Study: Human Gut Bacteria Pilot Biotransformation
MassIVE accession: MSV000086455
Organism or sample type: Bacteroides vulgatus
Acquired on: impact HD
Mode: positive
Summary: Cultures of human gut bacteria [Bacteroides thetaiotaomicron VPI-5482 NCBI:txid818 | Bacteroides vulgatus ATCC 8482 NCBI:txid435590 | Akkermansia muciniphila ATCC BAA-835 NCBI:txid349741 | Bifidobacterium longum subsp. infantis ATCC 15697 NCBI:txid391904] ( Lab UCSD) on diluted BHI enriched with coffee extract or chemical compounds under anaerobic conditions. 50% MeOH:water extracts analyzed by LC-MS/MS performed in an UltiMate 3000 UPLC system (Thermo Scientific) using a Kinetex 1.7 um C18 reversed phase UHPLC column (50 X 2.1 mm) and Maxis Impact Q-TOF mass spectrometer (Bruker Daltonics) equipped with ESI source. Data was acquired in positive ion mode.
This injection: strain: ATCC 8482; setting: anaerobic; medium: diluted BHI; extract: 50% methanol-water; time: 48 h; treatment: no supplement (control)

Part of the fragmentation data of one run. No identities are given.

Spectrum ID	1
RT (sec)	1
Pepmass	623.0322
"Ion m/z","rel. int."
"289.9282","4"
"291.9227","4"
"331.9383","6"
"351.9465","7"
"353.9431","4"
"393.9612","14"
"413.9677","11"
"415.9624","11"
"455.9794","14"
"457.9757","4"
"475.9871","17"
"477.9828","32"
"540.0032","83"
"541.0059","8"
"558.0145","33"
"559.0192","4"
"623.0319","100"
END

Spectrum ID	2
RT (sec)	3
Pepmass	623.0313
"Ion m/z","rel. int."
"289.9253","4"
"331.9384","7"
"351.9454","6"
"393.9600","14"
"413.9678","9"
"415.9634","11"
"455.9809","15"
"457.9755","5"
"475.9886","15"
"477.9834","30"
"540.0027","80"
"541.0064","9"
"558.0139","29"
"623.0323","100"
END

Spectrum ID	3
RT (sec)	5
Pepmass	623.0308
"Ion m/z","rel. int."
"289.9268","6"
"290.9090","4"
"331.9387","8"
"351.9469","6"
"393.9600","12"
"413.9676","10"
"415.9624","12"
"455.9801","11"
"475.9871","14"
"477.9828","28"
"540.0037","73"
"541.0034","10"
"558.0137","26"
"623.0324","100"
END

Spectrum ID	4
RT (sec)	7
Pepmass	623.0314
"Ion m/z","rel. int."
"289.9254","5"
"331.9385","7"
"351.9462","5"
"393.9595","14"
"413.9669","9"
"415.9635","10"
"455.9808","15"
"475.9876","15"
"477.9833","27"
"540.0028","80"
"541.0040","9"
"558.0136","25"
"623.0322","100"
END

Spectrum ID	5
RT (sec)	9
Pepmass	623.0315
"Ion m/z","rel. int."
"289.9239","5"
"331.9383","8"
"351.9477","7"
"393.9599","16"
"413.9669","9"
"415.9627","12"
"455.9798","14"
"457.9752","4"
"475.9868","15"
"477.9835","32"
"540.0023","81"
"541.0060","11"
"558.0145","31"
"623.0324","100"
END

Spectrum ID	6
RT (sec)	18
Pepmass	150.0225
"Ion m/z","rel. int."
"60.9536","100"
"70.9407","10"
"71.9477","9"
"73.9711","37"
"74.0069","9"
"83.9943","56"
"84.0319","10"
"85.0333","16"
"85.9514","6"
"86.9764","28"
"87.9847","6"
"92.0100","5"
"99.9552","6"
"101.9514","5"
"102.0088","33"
"104.0071","20"
"109.9911","9"
"132.9928","27"
"134.9911","35"
END

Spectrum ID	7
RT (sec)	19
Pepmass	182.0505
"Ion m/z","rel. int."
"91.0058","100"
"92.0093","7"
"95.0017","34"
"96.0050","3"
"103.0088","4"
"104.9996","4"
"107.0044","18"
"109.0211","4"
"116.8673","2"
"117.0148","2"
"118.0231","7"
"119.0071","59"
"120.0113","5"
"123.0029","44"
"123.9504","4"
"124.0065","4"
"134.8808","5"
"136.0370","60"
"137.0404","5"
"147.0073","7"
"152.8950","2"
"165.0216","2"
END

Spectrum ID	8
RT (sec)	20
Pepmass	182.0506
"Ion m/z","rel. int."
"91.0058","100"
"92.0093","5"
"95.0018","40"
"96.0060","3"
"100.9561","3"
"103.0093","4"
"105.0022","3"
"107.0043","21"
"109.0186","4"
"116.8658","2"
"117.0145","2"
"118.0231","11"
"119.0072","62"
"120.0112","7"
"123.0030","45"
"123.9499","4"
"124.0074","3"
"134.8799","5"
"136.0374","61"
"137.0405","7"
"147.0071","6"
"152.8952","3"
"165.0216","2"
END

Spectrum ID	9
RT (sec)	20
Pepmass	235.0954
"Ion m/z","rel. int."
"70.0106","2"
"80.9935","3"
"82.0016","9"
"83.0098","6"
"92.9963","4"
"98.0129","2"
"98.9294","9"
"110.0275","100"
"111.0288","4"
"116.9434","6"
"120.9976","4"
"132.9194","3"
"134.9579","3"
"137.0323","3"
"138.0278","4"
"146.0230","7"
"148.9351","3"
"149.0333","3"
"150.9340","3"
"152.0334","2"
"154.0395","3"
"156.9457","3"
"162.0691","13"
"166.0272","2"
"174.9592","4"
"192.9715","3"
"194.9724","4"
"207.0953","6"
"210.9458","3"
"217.0825","7"
"235.0954","49"
END

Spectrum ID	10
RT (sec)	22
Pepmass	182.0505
"Ion m/z","rel. int."
"70.9046","3"
"91.0059","100"
"92.0081","6"
"95.0022","30"
"96.0050","4"
"98.9282","3"
"100.9567","3"
"103.0086","7"
"105.0003","4"
"107.0052","18"
"109.0199","3"
"115.9357","3"
"116.8666","7"
"117.0152","5"
"118.0229","10"
"119.0071","57"
"120.0100","5"
"122.9610","6"
"123.0027","39"
"123.9512","18"
"124.0062","4"
"132.8858","3"
"134.8812","19"
"136.0372","55"
"137.0395","6"
"140.9769","4"
"145.9413","2"
"147.0059","3"
"149.9086","3"
"150.9159","3"
"152.8943","12"
"158.9861","3"
"165.0188","2"
"167.9234","4"
"168.9261","6"
"170.9093","2"
END

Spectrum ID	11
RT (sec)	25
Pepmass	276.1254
"Ion m/z","rel. int."
"72.0263","24"
"83.9959","14"
"84.0309","17"
"86.0465","63"
"86.9825","14"
"87.9907","18"
"98.9288","100"
"102.0089","11"
"110.0258","23"
"111.9946","9"
"112.0436","10"
"116.0306","12"
"116.9438","60"
"125.0309","8"
"127.0456","13"
"129.0605","14"
"130.0548","10"
"132.0259","8"
"132.9183","43"
"134.8807","8"
"134.9568","17"
"143.0195","10"
"143.0801","25"
"150.9326","31"
"154.9062","10"
"164.0745","12"
"167.9391","9"
"168.9563","15"
"173.0947","9"
"187.9153","9"
"194.9712","29"
"197.9884","11"
"212.1037","22"
"212.9826","13"
"230.1146","52"
"258.1096","14"
END

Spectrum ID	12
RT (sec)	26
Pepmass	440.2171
"Ion m/z","rel. int."
"70.0107","12"
"86.0104","1"
"110.0273","2"
"112.0432","4"
"113.0285","2"
"114.0598","1"
"115.0438","6"
"116.0278","3"
"127.0463","6"
"136.0374","3"
"140.0431","6"
"141.0267","2"
"155.0459","5"
"158.0575","11"
"169.0266","2"
"173.0595","2"
"175.0866","11"
"212.1133","5"
"213.0980","4"
"215.0874","2"
"230.1226","2"
"237.1104","3"
"238.0964","1"
"255.1238","36"
"256.1283","6"
"266.0966","3"
"272.1531","2"
"286.1202","1"
"294.1374","2"
"312.1497","8"
"323.1216","1"
"380.1853","3"
"398.1942","4"
"405.1789","1"
"423.1902","4"
"440.2173","100"
END

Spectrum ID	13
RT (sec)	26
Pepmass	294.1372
"Ion m/z","rel. int."
"70.0095","9"
"72.0277","31"
"84.0304","13"
"86.0463","20"
"86.9818","12"
"98.9291","24"
"111.9961","12"
"116.0281","38"
"116.9427","24"
"123.0030","9"
"126.9972","10"
"128.0664","14"
"129.0643","11"
"132.0630","8"
"132.9186","18"
"136.0383","28"
"143.0201","18"
"150.9323","22"
"154.9073","13"
"161.0337","22"
"164.0739","15"
"176.9579","16"
"191.9422","9"
"194.9715","25"
"209.9528","10"
"210.0847","24"
"212.1025","32"
"214.9957","9"
"215.1134","26"
"217.1265","21"
"230.1146","100"
"231.1201","17"
"236.9603","20"
"248.1264","10"
"258.1126","52"
"276.1238","25"
END

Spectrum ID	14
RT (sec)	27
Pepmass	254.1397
"Ion m/z","rel. int."
"70.0110","3"
"98.0133","10"
"98.9286","8"
"116.9434","5"
"122.0543","3"
"125.0300","22"
"134.9572","2"
"150.9322","2"
"154.0379","3"
"167.0849","32"
"168.0873","3"
"194.0995","4"
"194.9719","2"
"195.0841","100"
"196.0872","10"
"254.1396","8"
END

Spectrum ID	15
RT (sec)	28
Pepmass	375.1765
"Ion m/z","rel. int."
"72.0256","11"
"83.9946","27"
"84.0306","13"
"86.0459","14"
"102.0086","15"
"116.0277","13"
"118.0440","10"
"120.0391","17"
"129.0615","15"
"130.0087","25"
"136.0373","7"
"147.0405","14"
"150.0552","21"
"150.9139","6"
"166.0536","8"
"167.0488","24"
"170.0841","7"
"175.0882","8"
"180.0690","19"
"183.0811","12"
"195.0472","18"
"198.0840","28"
"201.0959","13"
"210.0240","7"
"212.0779","21"
"213.0610","9"
"215.1125","20"
"216.0967","100"
"229.0915","16"
"240.0766","7"
"260.0926","7"
"262.1309","7"
"293.1317","42"
"341.1576","30"
"342.1627","7"
"359.1663","10"
END

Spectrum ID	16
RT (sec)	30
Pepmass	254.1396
"Ion m/z","rel. int."
"70.0110","4"
"98.0131","13"
"98.9289","35"
"110.0267","2"
"116.9431","15"
"125.0301","21"
"132.9184","6"
"134.9575","9"
"142.9158","2"
"148.9358","3"
"150.9329","7"
"152.0711","2"
"152.9714","4"
"154.0385","3"
"166.9503","2"
"167.0847","24"
"168.0884","4"
"169.1009","6"
"176.9586","5"
"192.9328","3"
"194.1001","4"
"194.9706","7"
"195.0840","100"
"196.0881","12"
"197.0992","8"
"210.9458","2"
"212.9823","2"
"254.1402","10"
END

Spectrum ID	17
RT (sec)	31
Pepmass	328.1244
"Ion m/z","rel. int."
"91.0059","8"
"96.9818","6"
"103.0084","7"
"105.0247","10"
"107.0044","6"
"111.9960","8"
"120.0390","70"
"121.0424","7"
"126.9986","7"
"127.0458","8"
"130.0252","11"
"131.0094","9"
"132.0415","72"
"133.0448","8"
"143.0210","15"
"144.0434","20"
"155.0477","7"
"156.0452","6"
"161.0343","23"
"162.0579","20"
"166.0525","17"
"174.0581","7"
"178.0552","14"
"186.0607","6"
"192.9328","13"
"198.0633","11"
"202.0588","10"
"210.9455","13"
"228.0774","7"
"244.0733","17"
"246.0898","29"
"264.1028","100"
"265.1062","11"
"292.0999","49"
"293.1048","7"
"310.1127","31"
END

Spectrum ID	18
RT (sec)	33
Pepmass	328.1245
"Ion m/z","rel. int."
"86.9821","7"
"91.0056","8"
"96.9813","9"
"103.0091","8"
"105.0253","7"
"111.9959","9"
"120.0392","60"
"126.9984","7"
"127.0463","8"
"129.0290","6"
"130.0245","12"
"131.0100","7"
"132.0413","72"
"133.0453","7"
"143.0206","16"
"144.0437","14"
"155.0466","7"
"156.0447","7"
"161.0343","20"
"162.0577","17"
"166.0528","17"
"171.0469","6"
"174.0602","6"
"178.0546","11"
"192.9326","16"
"198.0632","10"
"202.0580","7"
"210.9453","23"
"244.0745","15"
"246.0903","30"
"251.9536","8"
"264.1030","100"
"265.1062","15"
"292.1002","58"
"293.1031","9"
"310.1125","26"
END

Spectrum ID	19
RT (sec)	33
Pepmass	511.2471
"Ion m/z","rel. int."
"70.0115","15"
"86.0108","3"
"120.0390","5"
"127.0461","100"
"128.0500","7"
"129.0629","5"
"130.0091","2"
"139.0482","2"
"142.0150","3"
"143.0442","6"
"155.0459","80"
"156.0496","7"
"166.0525","4"
"167.0483","3"
"171.0432","6"
"187.0779","50"
"188.0815","5"
"209.0639","3"
"211.0815","3"
"222.1003","2"
"228.0761","4"
"229.0934","5"
"230.1138","3"
"244.1066","12"
"250.0959","8"
"268.1092","20"
"269.1136","3"
"325.1353","13"
"326.1343","3"
"357.1649","32"
"358.1690","7"
"425.1994","2"
"454.2244","24"
"455.2195","6"
"493.2333","3"
"511.2463","26"
END

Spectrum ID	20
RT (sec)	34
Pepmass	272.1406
"Ion m/z","rel. int."
"70.0109","42"
"72.0262","8"
"83.9936","7"
"84.0305","15"
"90.9004","9"
"91.0073","9"
"110.0290","7"
"116.0278","34"
"127.0456","26"
"129.0635","17"
"132.9199","36"
"134.8815","18"
"135.8897","8"
"138.0277","10"
"138.9122","8"
"142.9198","9"
"148.9353","97"
"149.9384","7"
"150.9149","45"
"150.9317","60"
"151.9230","8"
"155.0487","12"
"166.9492","63"
"167.9394","7"
"168.9299","22"
"173.0605","38"
"177.9062","21"
"180.9315","7"
"186.9109","7"
"192.9334","92"
"193.9356","11"
"195.0593","15"
"195.9212","33"
"210.9452","100"
"212.9436","8"
"215.1131","25"
END

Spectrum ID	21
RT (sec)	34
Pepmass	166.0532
"Ion m/z","rel. int."
"79.0028","4"
"91.0057","9"
"93.0218","7"
"103.0088","83"
"104.0123","6"
"105.0002","4"
"107.0051","2"
"118.0223","2"
"119.0309","3"
"120.0390","100"
"121.0424","10"
END

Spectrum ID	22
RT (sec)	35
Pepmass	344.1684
"Ion m/z","rel. int."
"70.0110","12"
"72.0271","28"
"73.0302","2"
"83.9939","11"
"84.0307","6"
"86.0463","4"
"102.0088","29"
"104.9890","3"
"116.0279","100"
"117.0320","4"
"129.0620","11"
"130.0671","2"
"156.0669","6"
"181.0671","6"
"183.0837","3"
"183.1184","3"
"201.0955","58"
"202.0986","6"
"209.0643","5"
"227.0779","54"
"228.0816","5"
"229.0929","9"
"230.0913","3"
END

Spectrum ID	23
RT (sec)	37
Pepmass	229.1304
"Ion m/z","rel. int."
"67.9949","2"
"70.0108","100"
"71.0174","2"
"83.9952","6"
"86.0494","3"
"88.9014","2"
"98.9314","2"
"114.0126","2"
"116.0309","2"
"125.0319","14"
"126.0314","3"
"127.0462","3"
"153.0309","2"
"153.0647","2"
"153.8585","2"
"181.0674","22"
"182.0657","3"
"190.9392","2"
"203.8541","2"
"209.0677","2"
"229.1296","9"
END

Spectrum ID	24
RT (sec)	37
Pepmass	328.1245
"Ion m/z","rel. int."
"70.0113","12"
"72.0269","19"
"91.0055","10"
"97.9778","12"
"110.0279","19"
"111.9964","13"
"116.0285","59"
"120.0387","54"
"124.0354","14"
"126.9988","10"
"127.0464","72"
"132.0411","54"
"132.9202","16"
"141.0649","100"
"143.0199","10"
"144.0429","16"
"150.9346","14"
"152.0349","14"
"155.0480","11"
"161.0348","24"
"162.0575","16"
"166.0533","12"
"169.0644","46"
"170.0674","10"
"186.0939","89"
"188.8958","12"
"191.9411","11"
"192.9323","55"
"202.0582","10"
"210.9451","71"
"244.0756","12"
"246.0902","25"
"251.9526","18"
"264.1028","78"
"292.1008","54"
"310.1126","23"
END

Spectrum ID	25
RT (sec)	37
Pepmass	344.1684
"Ion m/z","rel. int."
"70.0107","38"
"72.0274","37"
"83.9934","19"
"84.0309","12"
"86.0476","14"
"98.9294","6"
"102.0090","28"
"104.9884","12"
"110.0279","5"
"112.0442","7"
"116.0278","100"
"117.0327","7"
"127.0467","5"
"129.0617","33"
"130.0079","5"
"136.0380","8"
"143.0805","5"
"155.0486","6"
"156.0649","6"
"163.0447","13"
"171.0459","6"
"181.0675","15"
"183.0791","10"
"183.1175","15"
"185.9521","5"
"187.0768","7"
"201.0970","50"
"202.0930","7"
"209.0687","6"
"210.9447","6"
"213.0569","6"
"227.0790","51"
"228.0795","6"
"229.0930","15"
"230.0880","13"
"244.1119","4"
END

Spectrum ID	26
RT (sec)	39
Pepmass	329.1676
"Ion m/z","rel. int."
"72.0273","10"
"86.0466","10"
"97.9767","12"
"98.9285","23"
"110.0269","13"
"116.0279","45"
"116.9430","12"
"120.0392","30"
"127.0459","56"
"132.0410","44"
"132.9198","17"
"141.0648","61"
"142.0678","11"
"143.0201","13"
"144.0436","16"
"148.9359","13"
"149.0238","31"
"150.9314","14"
"161.0348","24"
"166.0540","13"
"169.0644","33"
"170.8814","11"
"176.9576","12"
"186.0935","90"
"188.8948","13"
"191.9424","15"
"192.9317","59"
"194.9732","24"
"210.9452","100"
"212.9861","10"
"244.0746","11"
"246.0886","21"
"251.9520","34"
"264.1026","53"
"292.1005","35"
"310.1129","15"
END

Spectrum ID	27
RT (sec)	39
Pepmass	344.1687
"Ion m/z","rel. int."
"70.0116","21"
"72.0268","22"
"83.9939","18"
"84.0310","13"
"86.0467","9"
"102.0096","33"
"104.9888","8"
"110.0273","7"
"116.0279","100"
"117.0299","7"
"127.0463","8"
"129.0624","19"
"130.0456","4"
"163.0430","6"
"164.0450","4"
"173.9612","4"
"176.9572","3"
"181.0657","11"
"183.0806","7"
"184.0781","4"
"185.9536","4"
"187.0771","9"
"196.0323","8"
"201.0954","47"
"202.1029","3"
"209.0660","10"
"213.0618","6"
"215.1155","3"
"227.0782","51"
"228.0821","6"
"229.0940","9"
"230.0892","20"
"232.0929","3"
"259.0682","3"
"266.1321","4"
"296.0417","3"
END

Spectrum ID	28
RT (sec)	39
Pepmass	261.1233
"Ion m/z","rel. int."
"70.0124","3"
"83.9941","100"
"84.0308","4"
"84.9800","2"
"84.9988","3"
"86.0466","57"
"87.0489","2"
"98.9283","57"
"101.9035","3"
"102.0095","25"
"102.9231","3"
"110.0272","4"
"116.9437","37"
"129.0634","5"
"132.0624","29"
"134.9582","17"
"138.9780","8"
"139.9661","4"
"140.9759","10"
"141.0280","2"
"143.0805","6"
"152.9712","6"
"156.9926","22"
"158.9669","5"
"167.9501","20"
"176.9770","3"
"180.9827","2"
"182.9755","33"
"185.9631","42"
"187.9629","5"
"194.9862","4"
"197.1000","27"
"200.9510","2"
"200.9894","58"
"202.9848","4"
"243.1082","3"
END

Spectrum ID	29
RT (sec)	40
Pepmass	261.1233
"Ion m/z","rel. int."
"70.0100","4"
"71.8978","3"
"83.9943","66"
"84.9789","3"
"84.9956","4"
"86.0467","52"
"87.0495","4"
"98.9291","100"
"102.0098","19"
"102.9215","6"
"104.9904","3"
"110.0272","7"
"116.9422","37"
"120.0375","6"
"129.0256","4"
"129.0617","5"
"132.0623","29"
"134.9577","28"
"138.9790","6"
"140.9567","4"
"140.9756","4"
"143.0824","10"
"152.9707","12"
"156.9932","22"
"157.9768","4"
"158.9679","11"
"167.9498","17"
"176.9759","14"
"182.9757","40"
"185.9633","47"
"186.9674","3"
"194.9908","5"
"197.0984","14"
"200.9888","83"
"201.9949","4"
"202.9868","4"
END

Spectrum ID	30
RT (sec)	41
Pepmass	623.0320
"Ion m/z","rel. int."
"269.9178","4"
"331.9380","7"
"351.9475","6"
"393.9604","16"
"413.9671","11"
"415.9626","11"
"455.9807","15"
"457.9773","5"
"475.9881","17"
"477.9825","29"
"540.0032","76"
"541.0054","9"
"558.0145","27"
"559.0156","4"
"623.0320","100"
END

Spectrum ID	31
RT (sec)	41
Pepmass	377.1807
"Ion m/z","rel. int."
"70.0104","4"
"78.9693","3"
"83.9941","2"
"84.0297","2"
"86.0458","2"
"114.0479","4"
"116.0282","9"
"129.0613","4"
"149.0234","3"
"150.0542","13"
"180.0708","7"
"181.0677","3"
"184.0662","4"
"198.0837","20"
"199.0886","4"
"215.1130","4"
"216.0967","100"
"217.1002","11"
"234.1104","5"
"242.0789","6"
"292.9639","3"
"293.1324","25"
"294.1342","5"
"323.1437","2"
"341.1584","24"
"359.1687","7"
END

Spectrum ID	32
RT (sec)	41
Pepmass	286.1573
"Ion m/z","rel. int."
"70.0111","24"
"72.0272","43"
"73.0299","3"
"84.0299","8"
"86.0476","14"
"100.0288","5"
"110.0269","6"
"112.0319","3"
"112.0463","5"
"116.0284","100"
"117.0299","11"
"125.0727","3"
"127.0479","6"
"129.0632","7"
"134.9429","4"
"143.0804","72"
"144.0856","4"
"150.9140","4"
"158.0578","4"
"173.1018","3"
"175.0861","4"
"181.0659","4"
"185.1345","6"
"187.0771","3"
"189.0950","3"
"198.9472","3"
"235.0930","3"
END

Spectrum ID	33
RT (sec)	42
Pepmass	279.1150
"Ion m/z","rel. int."
"70.0110","7"
"91.0055","18"
"98.9284","18"
"107.0052","2"
"114.0119","2"
"116.0279","25"
"116.9433","8"
"118.0235","2"
"119.0071","27"
"120.0384","11"
"132.0265","4"
"134.9577","5"
"136.0370","100"
"137.0409","7"
"176.9593","3"
"194.9710","3"
END

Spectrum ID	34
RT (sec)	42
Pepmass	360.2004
"Ion m/z","rel. int."
"70.0110","3"
"72.0277","22"
"83.9936","9"
"84.0316","3"
"86.0099","3"
"86.0468","100"
"102.0095","4"
"104.9885","3"
"110.0287","3"
"112.0419","2"
"129.0626","7"
"130.0101","11"
"136.0373","5"
"143.0427","5"
"143.0803","5"
"145.0604","6"
"148.0236","33"
"149.0269","2"
"163.0416","4"
"171.0449","6"
"175.0871","3"
"183.1202","3"
"185.1355","51"
"186.1368","3"
"201.0937","3"
"209.0688","2"
"213.1316","6"
"229.0923","3"
"242.0902","3"
"245.1092","2"
"247.1069","23"
"272.0999","2"
END

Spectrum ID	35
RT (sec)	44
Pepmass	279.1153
"Ion m/z","rel. int."
"70.0107","7"
"86.0100","5"
"91.0066","16"
"98.9292","54"
"103.0091","5"
"114.0129","2"
"116.0279","17"
"116.9436","27"
"118.0258","3"
"119.0074","22"
"120.0100","2"
"120.0391","28"
"121.0432","3"
"132.0266","8"
"134.9578","18"
"136.0371","100"
"137.0412","11"
"148.9896","2"
"152.9715","6"
"158.9638","4"
"167.0476","2"
"176.9549","3"
"176.9770","5"
"194.9749","7"
"236.9632","3"
END

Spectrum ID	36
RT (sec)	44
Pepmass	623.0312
"Ion m/z","rel. int."
"331.9385","9"
"351.9470","4"
"353.9423","4"
"393.9619","13"
"395.9566","4"
"413.9677","9"
"415.9644","13"
"455.9796","14"
"475.9867","13"
"477.9830","25"
"540.0023","87"
"541.0068","9"
"558.0152","26"
"623.0320","100"
END

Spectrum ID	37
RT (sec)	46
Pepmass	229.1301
"Ion m/z","rel. int."
"67.9947","4"
"69.0165","2"
"70.0108","100"
"71.0143","7"
"74.8763","4"
"84.9887","8"
"85.9932","3"
"86.0458","30"
"92.9955","2"
"98.9298","4"
"104.9896","3"
"107.8812","2"
"110.0271","3"
"112.9909","2"
"113.0629","11"
"114.0648","3"
"116.0269","21"
"116.9431","6"
"130.9287","2"
"138.9109","3"
"141.0651","38"
"142.0681","3"
"169.0627","2"
"183.1211","2"
"186.9039","3"
"212.0865","3"
"229.1310","5"
END

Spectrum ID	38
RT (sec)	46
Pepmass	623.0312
"Ion m/z","rel. int."
"245.0541","4"
"289.9260","5"
"331.9393","6"
"351.9453","5"
"353.9397","4"
"393.9597","13"
"413.9670","11"
"415.9624","10"
"455.9817","17"
"457.9737","4"
"475.9871","19"
"477.9834","31"
"540.0024","82"
"541.0043","8"
"558.0145","29"
"623.0315","100"
END

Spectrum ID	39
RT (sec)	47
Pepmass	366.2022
"Ion m/z","rel. int."
"83.0102","3"
"84.0303","6"
"86.0470","4"
"95.0136","6"
"110.0275","100"
"111.0318","12"
"112.0435","4"
"116.0277","5"
"120.0360","5"
"127.0468","3"
"129.0654","4"
"130.0105","2"
"138.0281","15"
"144.0420","4"
"146.0222","7"
"156.0436","3"
"166.0266","10"
"169.0413","4"
"178.1020","78"
"179.1074","8"
"182.0612","2"
"183.0618","3"
"186.0939","3"
"188.0408","8"
"206.1011","9"
"207.0822","3"
"212.9635","3"
"223.0597","3"
"223.1301","100"
"224.1333","10"
"227.9126","5"
"229.1297","3"
"234.1009","6"
"251.1283","33"
"252.1293","5"
"327.2162","2"
END

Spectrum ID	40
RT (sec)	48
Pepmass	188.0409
"Ion m/z","rel. int."
"91.0056","20"
"92.0096","3"
"115.0115","42"
"116.0162","8"
"117.0159","18"
"118.0229","100"
"119.0266","7"
"128.0093","2"
"141.0199","3"
"142.0276","26"
"143.0354","84"
"144.0426","26"
"145.0457","3"
"146.0234","32"
"147.0269","5"
"155.0256","4"
"170.0275","11"
END
